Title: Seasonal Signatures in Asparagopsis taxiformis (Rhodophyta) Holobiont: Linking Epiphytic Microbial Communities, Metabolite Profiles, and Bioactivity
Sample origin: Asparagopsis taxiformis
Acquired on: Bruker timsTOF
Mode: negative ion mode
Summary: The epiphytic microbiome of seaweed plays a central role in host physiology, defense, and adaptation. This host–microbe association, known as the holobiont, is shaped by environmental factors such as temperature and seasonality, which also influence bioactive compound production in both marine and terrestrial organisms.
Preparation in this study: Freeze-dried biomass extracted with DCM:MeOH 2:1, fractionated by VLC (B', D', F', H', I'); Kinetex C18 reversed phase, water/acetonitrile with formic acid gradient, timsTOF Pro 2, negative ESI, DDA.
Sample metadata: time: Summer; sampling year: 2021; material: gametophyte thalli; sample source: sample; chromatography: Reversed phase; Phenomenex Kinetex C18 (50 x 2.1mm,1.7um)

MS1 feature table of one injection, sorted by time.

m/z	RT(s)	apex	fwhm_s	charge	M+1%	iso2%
121.0295	501	1.6e3	9	-	-	-
445.3315	503	1.3e3	9	-	-	-
495.3501	504	2.6e3	15	-	-	-
457.3178	504	2.4e3	14	-	-	-
337.2383	504	2.4e3	9	-	-	-
345.2834	505	1.5e3	17	-	-	-
429.3355	505	1.4e3	6	-	-	-
413.2931	507	2.1e3	6	-	-	-
489.3947	507	1.3e3	11	-	-	-
522.3811	509	2.8e3	11	-	-	-
859.5395	509	1.5e3	14	-	-	-
547.4217	512	4.8e3	9	-	-	-
383.2588	512	3.9e3	9	-	-	-
797.4524	512	3.2e3	9	-	-	-
419.3156	512	2.2e3	28	-	-	-
144.9647	512	1.7e3	36	-	-	-
339.2338	512	1.7e3	8	-	-	-
799.4663	512	1.6e3	21	-	-	-
579.3406	512	1.3e3	10	-	-	-
343.2678	513	2.2e3	67	-	-	-
677.4114	513	1.8e3	8	-	-	-
411.1552	513	1.6e3	11	-	-	-
649.3806	515	5.5e3	7	-	-	-
635.3654	515	3.1e3	10	-	-	-
589.3596	515	2.9e3	10	-	-	-
472.3583	515	2.5e3	7	-	-	-
236.1056	515	1.5e3	58	-	-	-
294.2440	517	4.8e3	7	-	-	-
609.5285	517	3.5e3	7	-	-	-
677.3677	517	3.4e3	7	-	-	-
231.1755	517	2.6e3	9	-	-	-
859.3851	517	1.7e3	9	-	-	-
799.4663	517	1.6e3	21	-	-	-
220.8295	517	1.2e3	21	-	-	-
667.4429	518	5.4e3	7	-	-	-
372.2763	518	3.7e3	7	-	-	-
873.4993	520	3.9e3	19	-	-	-
501.3799	520	3.5e3	19	-	-	-
489.3625	520	3.4e3	16	-	-	-
829.4758	520	2.1e3	63	-	-	-
779.4586	520	2.0e3	22	-	-	-
351.2035	522	4.8e3	30	1	28	-
675.3966	522	4.2e3	7	-	-	-
871.5393	522	2.9e3	25	-	-	-
661.3806	522	2.2e3	15	-	-	-
441.3589	522	1.5e3	26	-	-	-
807.4934	524	2.8e3	9	-	-	-
426.3628	524	1.9e3	9	-	-	-
365.2189	524	1.4e3	26	-	-	-
781.4702	526	3.2e3	13	-	-	-
665.3763	526	3.0e3	9	-	-	-
431.3157	526	1.8e3	9	-	-	-
367.1621	526	1.4e3	32	-	-	-
841.5316	528	4.3e3	13	-	-	-
887.5267	528	2.0e3	22	-	-	-
461.3631	528	1.8e3	11	-	-	-
869.5031	528	1.2e3	18	-	-	-
487.3643	530	3.2e3	30	-	-	-
398.2784	530	2.6e3	34	-	-	-
403.2884	530	2.0e3	24	-	-	-
597.5287	530	1.8e3	8	-	-	-
565.3608	530	1.7e3	11	-	-	-
837.5003	530	1.6e3	13	-	-	-
170.8451	530	1.6e3	50	-	-	-
174.8411	530	1.5e3	79	-	-	-
801.4809	530	1.5e3	28	-	-	-
680.6196	530	1.4e3	37	-	-	-
220.8298	530	1.3e3	13	-	-	-
341.2701	531	4.6e3	9	-	-	-
428.3384	531	3.1e3	8	-	-	-
451.3793	531	2.8e3	9	-	-	-
683.4011	531	2.7e3	22	-	-	-
885.5056	531	2.5e3	11	-	-	-
394.1954	531	1.8e3	8	-	-	-
122.9695	531	1.8e3	37	-	-	-
677.3681	533	4.3e3	6	-	-	-
214.8351	533	3.8e3	66	-	-	-
937.4211	533	3.5e3	21	1	66	-
285.2439	533	2.3e3	56	-	-	-
936.4207	533	2.2e3	17	-	-	-
457.3328	533	1.8e3	9	-	-	-
873.5554	533	1.6e3	21	-	-	-
342.2669	533	1.3e3	24	-	-	-
618.2234	535	4.3e3	19	-	-	-
467.2323	535	2.8e3	74	-	-	-
439.1844	535	2.5e3	13	-	-	-
441.1835	535	2.4e3	13	-	-	-
655.4057	537	5.1e3	9	-	-	-
635.4160	537	3.6e3	9	-	-	-
350.3067	537	3.4e3	17	-	-	-
340.2865	537	2.9e3	36	-	-	-
839.5146	537	2.8e3	19	1	55	-
637.3369	537	2.7e3	7	-	-	-
297.2633	537	2.2e3	39	-	-	-
621.4036	539	4.6e3	9	-	-	-
574.4151	539	3.4e3	6	-	-	-
377.2485	539	3.2e3	7	-	-	-
446.2415	539	1.7e3	59	-	-	-
546.4194	539	1.7e3	7	-	-	-
899.5237	539	1.4e3	26	-	-	-
658.2774	541	5.3e3	20	1	31	-
676.2695	541	4.7e3	34	1	38	-
337.2363	541	4.4e3	7	-	-	-
887.5050	541	2.1e3	20	-	-	-
295.2273	541	2.0e3	15	-	-	-
313.2386	543	3.6e3	9	-	-	-
505.3379	543	1.8e3	11	-	-	-
293.2488	543	1.8e3	13	-	-	-
441.2630	543	1.6e3	34	-	-	-
781.4647	545	3.0e3	26	-	-	-
411.1695	545	2.5e3	41	-	-	-
356.2814	545	2.2e3	26	-	-	-
576.4304	546	4.4e3	7	-	-	-
935.4159	546	4.1e3	19	-	-	-
339.2907	546	3.3e3	28	-	-	-
672.2933	546	3.0e3	17	-	-	-
459.3477	546	2.6e3	17	-	-	-
939.4318	546	2.3e3	17	-	-	-
843.4911	546	2.2e3	9	-	-	-
114.9341	546	1.9e3	59	-	-	-
355.2863	548	3.6e3	13	-	-	-
435.3113	548	3.3e3	15	-	-	-
262.8214	548	2.7e3	72	-	-	-
593.4079	548	2.7e3	7	-	-	-
639.1475	548	2.0e3	47	-	-	-
627.4055	548	1.9e3	11	-	-	-
681.1378	548	1.7e3	41	-	-	-
861.4942	548	1.5e3	21	-	-	-
118.9261	548	1.3e3	32	-	-	-
453.3951	550	4.6e3	6	-	-	-
685.1349	550	1.5e3	34	-	-	-
755.6402	552	4.9e3	11	1	67	-
783.4779	552	3.9e3	34	1	66	-
469.3322	552	3.8e3	13	-	-	-
689.5220	552	3.3e3	9	-	-	-
983.4051	552	3.0e3	17	-	-	-
587.4537	552	3.0e3	21	-	-	-
596.1999	552	2.9e3	37	-	-	-
349.2367	552	2.8e3	9	-	-	-
121.0297	552	2.1e3	21	-	-	-
638.1523	552	1.6e3	41	-	-	-
547.4194	552	1.5e3	9	-	-	-
785.4866	554	4.7e3	21	1	51	-
469.3533	554	3.2e3	17	-	-	-
683.1365	554	3.2e3	45	-	-	-
633.1522	554	2.6e3	26	-	-	-
483.3690	554	2.5e3	45	-	-	-
379.2644	554	1.9e3	30	-	-	-
476.2763	554	1.7e3	21	-	-	-
519.2895	554	1.3e3	11	-	-	-
831.4896	556	5.0e3	19	1	47	-
845.5049	556	4.6e3	19	1	52	-
531.4084	556	3.5e3	9	-	-	-
516.2882	556	3.4e3	32	-	-	-
620.2187	556	2.8e3	37	-	-	-
855.5460	556	2.5e3	11	-	-	-
264.8194	556	2.4e3	97	-	-	-
668.3179	556	2.3e3	47	-	-	-
619.2259	556	2.0e3	39	-	-	-
496.2818	556	1.8e3	19	-	-	-
901.5486	556	1.4e3	17	-	-	-
751.4427	556	1.3e3	8	-	-	-
680.3177	558	4.8e3	24	-	-	-
400.3074	558	3.4e3	8	-	-	-
437.3629	558	3.3e3	8	-	-	-
322.2758	558	3.1e3	8	-	-	-
386.2919	558	2.7e3	11	-	-	-
381.2800	558	2.2e3	51	-	-	-
612.4305	558	1.7e3	11	-	-	-
795.4856	558	1.5e3	13	-	-	-
885.5554	558	1.3e3	13	-	-	-
351.2543	559	4.7e3	8	-	-	-
337.2383	559	4.5e3	13	-	-	-
688.3156	559	4.2e3	26	-	-	-
666.3022	559	3.5e3	26	1	41	-
825.5341	559	2.8e3	32	-	-	-
473.3024	559	2.3e3	15	-	-	-
655.4427	559	2.2e3	8	-	-	-
588.3416	559	1.5e3	15	-	-	-
913.5336	559	1.3e3	8	-	-	-
614.4460	561	5.5e3	13	1	47	-
823.5211	561	5.1e3	26	1	59	-
816.4924	561	4.0e3	8	-	-	-
923.3013	561	3.6e3	8	-	-	-
183.1030	561	3.4e3	8	-	-	-
469.2870	561	2.8e3	59	-	-	-
863.5003	561	2.7e3	9	-	-	-
125.9278	561	1.4e3	11	-	-	-
733.4684	561	1.2e3	9	-	-	-
801.4802	563	1.3e3	8	-	-	-
665.4401	565	5.5e3	9	1	47	-
753.4683	565	3.8e3	7	-	-	-
797.4986	565	1.6e3	9	-	-	-
457.3331	565	1.6e3	17	-	-	-
144.9648	565	1.5e3	36	-	-	-
973.3180	565	1.4e3	8	-	-	-
871.5265	567	5.2e3	11	1	43	-
485.3490	567	3.6e3	17	-	-	-
550.3863	567	1.4e3	9	-	-	-
586.4513	569	4.2e3	15	-	-	-
825.4821	569	4.0e3	17	-	-	-
455.2717	569	2.8e3	34	-	-	-
439.3427	569	2.2e3	45	-	-	-
392.3135	569	2.1e3	73	-	-	-
425.3641	569	1.7e3	9	-	-	-
703.4575	569	1.5e3	28	-	-	-
465.3591	571	4.9e3	6	-	-	-
997.3347	571	4.7e3	9	1	52	-
239.0599	571	3.3e3	7	-	-	-
630.4412	571	3.3e3	9	-	-	-
823.4854	571	2.8e3	8	-	-	-
630.4759	571	2.4e3	15	-	-	-
510.4171	571	1.7e3	7	-	-	-
588.3416	571	1.5e3	15	-	-	-
383.1749	571	1.4e3	69	-	-	-
632.4564	573	4.7e3	11	-	-	-
715.4576	573	3.7e3	26	-	-	-
559.4040	573	3.5e3	7	-	-	-
282.2805	573	2.4e3	28	-	-	-
787.5014	573	1.6e3	13	-	-	-
867.5450	573	1.6e3	9	-	-	-
853.5286	573	1.5e3	11	-	-	-
701.4429	575	2.5e3	13	1	56	-
513.3797	575	1.8e3	7	-	-	-
635.4577	575	1.4e3	7	-	-	-
859.3764	575	1.2e3	15	-	-	-
323.2597	576	2.3e3	17	-	-	-
646.4746	576	1.7e3	34	-	-	-
865.4067	576	1.5e3	7	-	-	-
417.3388	578	5.3e3	13	1	31	-
612.4665	578	5.0e3	8	-	-	-
717.4716	578	3.1e3	28	-	-	-
510.2631	578	2.6e3	116	-	-	-
221.1547	578	2.5e3	133	-	-	-
493.3553	578	1.6e3	7	-	-	-
716.4609	578	1.5e3	21	-	-	-
720.2949	580	4.6e3	11	-	-	-
243.1797	580	2.1e3	9	-	-	-
442.3904	580	1.7e3	9	-	-	-
328.2860	580	1.6e3	8	-	-	-
519.3056	580	1.4e3	7	-	-	-
845.5066	582	4.8e3	15	1	49	-
642.4777	582	2.9e3	9	-	-	-
428.3741	582	2.3e3	13	-	-	-
679.4489	582	1.8e3	19	-	-	-
367.1625	582	1.4e3	30	-	-	-
837.5126	582	1.4e3	9	-	-	-
831.4898	584	4.6e3	15	1	49	-
651.4476	584	4.4e3	19	-	-	-
839.5499	584	2.8e3	13	-	-	-
885.5520	584	2.7e3	19	-	-	-
855.5436	584	2.1e3	24	-	-	-
526.3137	584	1.4e3	15	-	-	-
407.3163	584	1.4e3	9	-	-	-
517.3897	586	5.0e3	8	-	-	-
523.3966	586	4.9e3	19	-	-	-
419.3170	586	3.4e3	13	-	-	-
503.3738	586	3.1e3	19	-	-	-
847.5192	586	3.0e3	28	-	-	-
1003.3490	586	2.7e3	8	-	-	-
733.4328	586	1.7e3	9	-	-	-
999.5886	586	1.7e3	11	-	-	-
747.4476	586	1.4e3	9	-	-	-
753.4571	586	1.4e3	13	-	-	-
658.4733	588	3.2e3	8	-	-	-
953.5827	588	3.0e3	13	1	49	-
478.3549	588	2.0e3	8	-	-	-
405.3364	588	1.8e3	13	-	-	-
705.4700	588	1.6e3	8	-	-	-
429.3376	590	3.5e3	11	-	-	-
511.2611	590	1.7e3	86	-	-	-
469.3902	590	1.5e3	13	-	-	-
614.4829	591	5.5e3	9	-	-	-
637.4324	591	4.3e3	20	-	-	-
805.5130	591	2.7e3	8	-	-	-
652.4514	591	1.9e3	13	-	-	-
262.8210	591	1.9e3	15	-	-	-
537.3034	591	1.8e3	9	-	-	-
121.0296	591	1.6e3	13	-	-	-
795.4895	591	1.5e3	9	-	-	-
527.4460	591	1.2e3	11	-	-	-
669.6214	593	4.6e3	9	1	58	-
587.4356	593	3.2e3	13	-	-	-
488.2574	593	2.4e3	8	-	-	-
473.2830	593	2.4e3	19	-	-	-
612.2723	593	2.3e3	9	-	-	-
628.4960	593	2.0e3	15	-	-	-
305.0038	593	1.9e3	9	-	-	-
391.0210	595	5.2e3	15	-	-	-
496.2826	595	5.0e3	17	1	32	-
476.2760	595	5.0e3	17	1	34	-
666.3032	595	4.4e3	15	-	-	-
405.0369	595	3.7e3	11	-	-	-
332.2971	595	3.5e3	17	-	-	-
631.4598	595	2.1e3	19	-	-	-
536.2939	595	2.0e3	11	-	-	-
556.3012	597	4.4e3	15	-	-	-
639.1873	597	2.1e3	24	-	-	-
523.3486	597	2.0e3	7	-	-	-
647.2173	597	1.9e3	22	-	-	-
649.2163	597	1.8e3	22	-	-	-
637.1891	597	1.7e3	11	-	-	-
841.5670	597	1.5e3	11	-	-	-
681.3230	597	1.2e3	13	-	-	-
467.3388	601	4.6e3	9	-	-	-
361.2539	602	4.8e3	11	-	-	-
367.3219	602	4.5e3	20	-	-	-
365.3427	602	4.1e3	11	-	-	-
653.3750	602	3.5e3	11	-	-	-
859.5214	602	2.7e3	20	1	54	-
476.3382	602	2.0e3	9	-	-	-
384.3148	602	1.9e3	37	-	-	-
135.8949	602	1.8e3	58	-	-	-
729.4334	602	1.6e3	26	-	-	-
763.4643	604	5.4e3	6	-	-	-
682.5090	604	5.2e3	8	-	-	-
741.5161	604	4.1e3	11	1	44	-
452.2944	604	4.1e3	115	-	-	-
536.1573	604	3.8e3	8	-	-	-
845.5461	604	3.5e3	9	-	-	-
605.4054	604	2.8e3	8	-	-	-
538.1566	604	1.9e3	8	-	-	-
839.5308	604	1.7e3	11	-	-	-
556.2684	604	1.7e3	69	-	-	-
393.3384	604	1.6e3	9	-	-	-
883.5206	606	4.6e3	17	1	58	-
897.5381	606	3.5e3	22	1	51	-
645.4747	606	2.1e3	11	-	-	-
393.2798	606	1.8e3	11	-	-	-
720.3203	606	1.5e3	22	-	-	-
626.2721	608	4.3e3	11	1	31	-
429.8296	608	4.2e3	6	2	47	-
585.3545	608	4.1e3	8	-	-	-
445.3682	608	3.9e3	11	-	-	-
843.5090	608	3.5e3	17	-	-	-
843.5439	608	2.8e3	13	-	-	-
481.3026	608	2.0e3	123	-	-	-
615.4652	608	2.0e3	17	-	-	-
764.5140	608	1.7e3	13	-	-	-
797.5075	608	1.4e3	11	-	-	-
849.5138	610	1.9e3	8	1	70	73
574.4323	612	4.4e3	11	-	-	-
528.4272	612	4.1e3	11	1	48	-
803.4498	612	4.0e3	9	-	-	-
653.5105	612	2.1e3	9	-	-	-
643.4612	612	1.9e3	13	-	-	-
720.2941	614	5.4e3	11	-	-	-
835.5226	614	4.4e3	13	-	-	-
771.4415	614	3.0e3	19	1	54	99
588.4490	614	2.6e3	11	-	-	-
767.5315	614	2.2e3	15	-	-	-
809.5068	614	1.8e3	19	-	-	-
352.2052	614	1.4e3	23	-	-	-
455.3540	614	1.4e3	15	-	-	-
282.2809	614	1.3e3	8	-	-	-
565.4073	616	4.8e3	9	-	-	-
441.2630	616	4.5e3	23	1	29	-
538.4480	616	4.1e3	13	-	-	-
451.8427	616	2.9e3	8	-	-	-
328.2857	616	2.9e3	8	-	-	-
566.4033	616	2.5e3	11	-	-	-
646.5119	616	2.4e3	19	-	-	-
469.3904	616	1.9e3	15	-	-	-
537.3870	616	1.3e3	26	-	-	-
369.3377	618	5.1e3	11	-	-	-
535.3528	618	4.3e3	47	-	-	-
629.4828	618	2.9e3	17	1	61	-
335.2963	618	2.5e3	8	-	-	-
859.5610	618	1.7e3	8	-	-	-
618.2205	618	1.2e3	21	-	-	-
430.8375	619	4.9e3	8	-	-	-
439.3798	619	4.4e3	9	-	-	-
789.4801	619	3.5e3	9	1	48	-
365.2658	619	3.0e3	34	-	-	-
1013.6038	619	2.7e3	17	1	53	-
803.4941	619	2.4e3	11	-	-	-
804.5002	619	2.2e3	11	-	-	-
644.4934	619	2.1e3	13	-	-	-
449.3636	619	1.4e3	11	-	-	-
378.2968	619	1.3e3	17	-	-	-
487.3201	621	5.2e3	8	-	-	-
696.5238	621	4.8e3	8	-	-	-
601.3634	621	4.3e3	8	-	-	-
441.3193	621	2.8e3	11	-	-	-
999.5888	621	2.7e3	21	1	71	-
465.3567	621	2.0e3	36	-	-	-
857.5635	621	1.7e3	15	-	-	-
600.4839	623	2.7e3	11	-	-	-
567.4626	623	2.7e3	13	-	-	-
569.2397	623	2.4e3	28	-	-	-
605.2178	623	2.4e3	25	-	-	-
607.2145	623	1.7e3	23	-	-	-
537.3085	623	1.6e3	13	-	-	-
667.5129	623	1.5e3	8	-	-	-
631.4616	625	4.7e3	17	1	49	-
409.3692	625	2.0e3	21	-	-	-
898.5392	625	1.9e3	13	-	-	-
629.2608	625	1.7e3	15	-	-	-
785.5061	625	1.5e3	17	-	-	-
463.3459	625	1.4e3	9	-	-	-
